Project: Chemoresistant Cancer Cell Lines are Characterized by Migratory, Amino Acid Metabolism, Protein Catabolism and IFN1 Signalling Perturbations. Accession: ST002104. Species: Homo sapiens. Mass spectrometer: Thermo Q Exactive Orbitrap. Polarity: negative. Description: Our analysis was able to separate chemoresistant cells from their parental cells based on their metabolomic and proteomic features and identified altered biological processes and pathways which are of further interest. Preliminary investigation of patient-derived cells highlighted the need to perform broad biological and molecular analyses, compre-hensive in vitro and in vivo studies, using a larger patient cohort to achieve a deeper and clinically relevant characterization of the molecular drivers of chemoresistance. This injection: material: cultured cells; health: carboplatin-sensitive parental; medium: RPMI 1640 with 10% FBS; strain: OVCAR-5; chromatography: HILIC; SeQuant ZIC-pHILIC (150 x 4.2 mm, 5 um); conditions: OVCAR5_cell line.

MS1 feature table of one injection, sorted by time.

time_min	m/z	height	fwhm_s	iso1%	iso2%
14.94	134.8466	5.5e5	20	-	-
14.94	252.0098	5.3e5	15	-	-
14.94	233.9962	5.2e5	10	-	-
14.94	132.8497	4.7e5	17	-	-
14.94	96.9584	4.5e5	12	-	-
14.94	461.8149	4.3e5	11	-	-
14.94	431.8988	4.0e5	12	-	-
14.94	575.7355	4.0e5	9	-	-
14.94	443.8490	3.9e5	15	-	-
14.94	218.8776	3.8e5	28	-	-
14.94	272.0540	3.7e5	7	-	-
14.94	115.0398	3.4e5	15	-	-
14.94	289.9578	3.2e5	7	-	-
14.94	150.8810	3.2e5	25	-	-
14.94	611.7900	2.7e5	8	-	-
14.94	497.8706	2.7e5	7	-	-
14.94	165.9724	2.6e5	17	-	-
14.94	101.0241	2.3e5	6	-	-
14.96	261.9626	2.5e6	12	-	-
14.96	336.8396	2.4e6	31	-	-
14.96	205.0075	1.2e6	13	-	-
14.96	102.0558	1.2e6	12	-	-
14.96	130.0507	9.9e5	12	-	-
14.96	150.0227	6.8e5	13	-	-
14.96	294.8242	5.2e5	34	-	-
14.96	501.8080	5.1e5	15	-	-
14.96	613.7880	4.8e5	9	-	-
14.96	519.7735	4.3e5	10	-	-
14.96	487.8607	4.0e5	14	-	-
14.96	167.9603	2.4e5	7	-	-
14.96	276.8364	2.4e5	6	-	-
14.97	371.9426	1.0e6	12	-	-
14.97	323.9369	9.8e5	13	-	-
14.97	274.8393	9.2e5	37	-	-
14.97	379.9556	7.0e5	15	-	-
14.97	311.9395	4.9e5	7	-	-
14.97	292.8273	4.7e5	22	-	-
14.97	96.9628	4.3e5	19	-	-
14.97	605.7751	3.3e5	8	-	-
14.97	113.0243	3.2e5	8	-	-
14.97	729.7052	3.2e5	8	-	-
14.97	400.8397	3.0e5	28	-	-
14.99	178.9071	1.2e6	49	-	-
14.99	253.9810	5.2e5	11	-	-
14.99	671.7470	3.8e5	12	-	-
14.99	152.8900	3.5e5	21	-	-
14.99	134.8862	2.9e5	14	-	-
14.99	236.0147	2.8e5	9	-	-
15.00	338.8367	6.5e5	26	-	-
15.00	492.6791	5.7e5	32	-	-
15.00	301.0529	3.1e5	6	-	-
15.00	555.8302	3.1e5	7	-	-
15.00	482.6690	2.8e5	21	-	-
15.00	268.7858	2.8e5	8	-	-
15.00	140.9275	2.6e5	33	-	-
15.02	596.6466	6.8e5	28	-	-
15.02	196.8700	6.2e5	44	-	-
15.02	564.7128	4.9e5	25	-	-
15.02	357.9738	4.3e5	15	-	-
15.02	274.7918	3.8e5	5	-	-
15.02	176.0715	3.5e5	5	-	-
15.02	212.8763	3.0e5	5	-	-
15.02	442.6764	2.6e5	6	-	-
15.02	608.5958	2.4e5	8	-	-
15.03	98.9734	7.3e5	44	-	-
15.03	427.7474	4.1e5	15	-	-
15.03	344.8800	3.2e5	15	-	-
15.03	590.6300	3.1e5	25	-	-
15.03	528.6760	2.7e5	12	-	-
15.05	396.8423	2.0e6	35	-	-
15.05	136.9143	1.6e6	52	-	-
15.05	176.9100	1.6e6	47	-	-
15.05	474.7130	8.7e5	25	-	-
15.05	472.7157	8.2e5	22	-	-
15.05	598.6435	7.1e5	17	-	-
15.05	532.6715	6.4e5	27	-	-
15.05	626.6851	6.3e5	28	-	-
15.05	642.6552	4.4e5	4	-	-
15.05	600.6417	4.1e5	12	-	-
15.05	388.7867	4.1e5	19	-	-
15.05	286.9234	3.5e5	7	-	-
15.05	257.8543	3.1e5	11	-	-
15.05	117.9675	3.0e5	8	-	-
15.05	494.6767	2.9e5	8	-	-
15.05	359.8061	2.5e5	5	-	-
15.06	518.7245	9.0e5	19	-	-
15.06	228.9653	6.4e5	9	-	-
15.06	644.6523	5.8e5	22	-	-
15.06	495.7480	5.5e5	24	-	-
15.06	476.7120	4.5e5	26	-	-
15.06	690.6623	4.1e5	5	-	-
15.06	624.6880	3.9e5	5	-	-
15.06	132.9253	3.3e5	17	-	-
15.08	538.6871	1.4e6	33	-	-
15.08	416.7541	1.0e6	29	-	-
15.08	490.6819	6.5e5	28	-	-
15.08	475.7524	6.2e5	25	-	-
15.08	192.9879	5.9e5	10	-	-
15.08	434.7203	5.2e5	12	-	-
15.08	470.7190	4.9e5	35	-	-
15.08	638.6356	4.7e5	8	-	-
15.08	451.7498	4.6e5	26	-	-
15.08	548.7300	3.8e5	9	-	-
15.08	144.9691	3.0e5	24	-	-
15.08	424.7402	3.0e5	4	-	-
15.09	482.7254	1.4e6	31	-	-
15.09	312.7869	1.3e6	44	-	-
15.09	478.7318	1.2e6	31	-	-
15.09	320.8002	6.6e5	31	-	-
15.09	536.6910	5.5e5	26	-	-
15.09	530.6739	5.5e5	23	-	-
15.09	524.7193	4.6e5	8	-	-
15.09	444.7753	4.6e5	11	-	-
15.09	450.7508	4.3e5	13	-	-
15.09	411.7910	4.2e5	17	-	-
15.09	496.7469	4.1e5	15	-	-
15.09	494.7485	4.0e5	14	-	-
15.09	87.0085	3.9e5	18	-	-
15.09	132.9150	3.8e5	35	-	-
15.09	722.6965	3.7e5	5	-	-
15.09	738.6625	3.7e5	5	-	-
15.09	419.7620	3.1e5	7	-	-
15.09	144.9808	3.1e5	8	-	-
15.09	520.8280	2.8e5	6	-	-
15.09	190.9432	2.8e5	7	-	-
15.11	254.8285	2.4e6	35	-	-
15.11	414.7576	1.3e6	33	-	-
15.11	580.6775	8.2e5	13	-	-
15.11	262.8417	7.7e5	22	-	-
15.11	421.7719	6.5e5	22	-	-
15.11	692.6581	5.9e5	32	-	-
15.11	465.7696	5.2e5	9	-	-
15.11	426.7652	5.0e5	11	-	-
15.11	505.7301	4.2e5	8	-	-
15.11	192.8849	3.6e5	35	-	-
15.11	476.7510	3.4e5	11	-	-
15.12	146.9829	2.3e6	37	-	-
15.12	148.9796	8.0e5	34	-	-
15.12	374.7647	7.5e5	34	-	-
15.12	423.7695	7.2e5	13	-	-
15.12	578.6795	6.8e5	15	-	-
15.12	542.6820	5.0e5	33	-	-
15.12	442.7671	4.9e5	24	-	-
15.12	253.9921	3.9e5	5	-	-
15.14	318.8030	2.8e6	43	-	-
15.14	586.6922	1.4e6	26	-	-
15.14	540.6844	1.3e6	24	-	-
15.14	520.7209	1.2e6	29	-	-
15.14	570.7244	8.1e5	30	-	-
15.14	694.6548	5.5e5	18	-	-
15.14	327.9426	5.3e5	7	-	-
15.14	418.7929	4.0e5	9	-	-
15.14	398.7670	3.7e5	14	-	-
15.15	302.5331	1.2e6	9	-	-
15.15	267.9870	1.2e6	12	-	-
15.15	412.7603	1.1e6	28	-	-
15.15	566.7288	9.2e5	28	-	-
15.15	446.7730	9.1e5	10	-	-
15.15	347.9275	8.7e5	9	-	-
15.15	154.9280	7.8e5	9	-	-
15.15	506.7532	7.3e5	29	-	-
15.15	405.8856	5.8e5	9	-	-
15.15	134.8744	5.8e5	20	-	-
15.15	349.9245	4.7e5	11	-	-
15.15	503.7342	4.6e5	13	-	-
15.15	356.8235	4.5e5	34	-	-
15.15	414.7849	4.4e5	15	-	-
15.15	352.7826	4.2e5	27	-	-
15.15	458.7488	4.0e5	12	-	-
15.15	474.7523	3.7e5	15	-	-
15.15	134.9225	3.5e5	7	-	-
15.15	475.8729	3.2e5	8	-	-
15.15	167.0322	3.1e5	7	-	-
15.17	272.0034	1.3e6	13	-	-
15.17	289.9687	1.2e6	11	-	-
15.17	632.7013	1.2e6	25	-	-
15.17	447.7713	7.1e5	13	-	-
15.17	311.9507	5.7e5	7	-	-
15.17	628.6823	5.7e5	17	-	-
15.17	527.7364	5.3e5	7	-	-
15.17	269.9838	5.1e5	7	-	-
15.17	385.8071	4.0e5	9	-	-
15.17	355.8291	3.6e5	9	-	-
15.18	480.7285	2.2e6	47	-	-
15.18	356.7987	1.6e6	30	-	-
15.18	437.7902	9.5e5	25	-	-
15.18	293.9849	9.0e5	8	-	-
15.18	588.6903	8.4e5	25	-	-
15.18	325.9452	6.5e5	11	-	-
15.18	359.9563	5.4e5	9	-	-
15.18	551.7385	5.0e5	15	-	-
15.18	291.9656	4.3e5	7	-	-
15.18	162.9527	3.9e5	15	-	-
15.18	500.7532	3.7e5	6	-	-
15.18	497.7572	3.5e5	12	-	-
15.18	385.9007	3.5e5	5	-	-
15.20	606.0734	2.4e6	15	23	-
15.20	628.0553	2.2e6	14	28	-
15.20	460.7668	1.7e6	28	-	-
15.20	522.7190	1.0e6	29	-	-
